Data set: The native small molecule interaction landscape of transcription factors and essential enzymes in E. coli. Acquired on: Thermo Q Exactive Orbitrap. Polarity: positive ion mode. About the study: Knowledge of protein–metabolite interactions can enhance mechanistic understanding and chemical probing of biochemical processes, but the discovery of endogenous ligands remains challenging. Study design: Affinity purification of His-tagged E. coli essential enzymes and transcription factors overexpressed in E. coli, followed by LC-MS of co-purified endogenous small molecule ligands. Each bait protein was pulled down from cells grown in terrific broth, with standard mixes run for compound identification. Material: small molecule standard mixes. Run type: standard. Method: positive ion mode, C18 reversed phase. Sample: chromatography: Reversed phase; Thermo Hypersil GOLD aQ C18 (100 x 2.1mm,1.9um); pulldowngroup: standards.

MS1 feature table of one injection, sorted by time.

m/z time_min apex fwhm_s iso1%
186.928 0.54 3.8e5 6 -
168.961 0.54 3.7e5 5 -
234.980 0.54 3.7e5 5 -
267.963 0.54 3.6e5 6 -
223.962 0.54 3.5e5 5 -
366.029 0.54 3.5e5 4 -
240.965 0.54 3.4e5 4 -
241.973 0.54 3.4e5 5 -
176.008 0.54 3.3e5 5 -
275.958 0.54 3.2e5 5 -
285.982 0.54 3.2e5 7 -
227.957 0.54 3.2e5 4 -
221.006 0.54 3.2e5 7 -
254.981 0.54 3.1e5 5 -
153.893 0.54 3.1e5 5 -
160.497 0.54 3.1e5 4 -
245.009 0.55 4.8e6 6 5
283.983 0.55 1.9e6 6 -
154.086 0.55 1.9e6 4 11
231.030 0.55 1.9e6 7 -
225.010 0.55 1.7e6 8 10
273.004 0.55 1.5e6 6 7
212.955 0.55 6.0e5 8 -
263.954 0.55 5.9e5 5 -
387.903 0.55 5.3e5 6 -
264.585 0.55 4.8e5 7 -
304.988 0.55 3.5e5 6 -
256.960 0.57 1.7e8 7 4
254.964 0.57 1.0e7 7 3
455.024 0.57 3.2e6 3 16
373.887 0.57 2.3e6 7 -
212.970 0.57 1.4e6 7 -
319.001 0.57 9.8e5 7 10
365.059 0.57 8.5e5 4 -
324.876 0.58 1.2e7 16 8
402.890 0.58 1.2e7 8 12
240.987 0.58 1.1e7 8 6
209.964 0.58 3.4e6 14 3
374.895 0.58 2.2e6 7 8
255.963 0.58 2.1e6 7 -
377.010 0.58 1.9e6 4 14
392.861 0.58 1.5e6 9 12
400.895 0.58 1.4e6 9 -
179.946 0.58 1.2e6 13 -
296.881 0.58 1.1e6 10 -
205.970 0.58 1.0e6 11 -
312.925 0.58 1.0e6 9 -
522.940 0.58 8.8e5 4 -
441.803 0.58 8.3e5 7 11
219.949 0.58 7.6e5 9 -
313.884 0.58 7.6e5 13 -
218.957 0.58 7.6e5 16 -
386.917 0.58 6.1e5 9 -
164.967 0.58 5.7e5 8 -
295.873 0.58 4.9e5 9 -
486.801 0.58 4.4e5 8 -
192.962 0.58 4.3e5 15 -
216.952 0.58 4.2e5 5 -
401.892 0.58 3.5e5 8 -
355.895 0.58 3.1e5 13 -
178.946 0.60 5.1e7 13 2
284.930 0.60 9.2e6 11 4
176.951 0.60 3.1e6 13 -
342.887 0.60 1.7e6 15 9
322.880 0.60 1.4e6 14 -
308.904 0.60 1.1e6 14 -
412.850 0.60 1.0e6 13 10
298.946 0.60 9.7e5 10 -
237.960 0.60 9.7e5 19 -
157.011 0.60 7.3e5 16 -
177.949 0.60 6.2e5 12 -
362.908 0.60 6.0e5 11 -
345.001 0.60 5.5e5 4 -
282.935 0.60 5.3e5 11 -
384.855 0.60 4.0e5 7 -
323.879 0.60 3.6e5 13 -
314.892 0.60 3.4e5 9 -
196.957 0.61 1.0e7 19 3
166.995 0.61 4.8e6 17 3
305.955 0.61 4.6e6 5 8
162.974 0.61 4.3e6 18 -
194.990 0.61 2.1e6 19 -
171.027 0.61 1.6e6 17 3
383.969 0.61 1.6e6 4 14
180.984 0.61 8.9e5 29 -
210.972 0.61 8.1e5 16 -
252.965 0.61 7.9e5 9 -
194.961 0.61 5.8e5 19 -
430.904 0.61 5.0e5 4 -
302.984 0.61 5.0e5 4 -
321.999 0.61 5.0e5 5 -
224.971 0.61 4.9e5 4 -
294.004 0.61 4.9e5 5 -
451.885 0.61 4.5e5 4 -
219.017 0.61 4.3e5 17 -
291.034 0.61 3.5e5 5 -
387.923 0.61 3.3e5 4 -
153.041 0.61 3.2e5 4 -
362.988 0.61 3.1e5 3 -
270.976 0.63 5.4e5 5 -
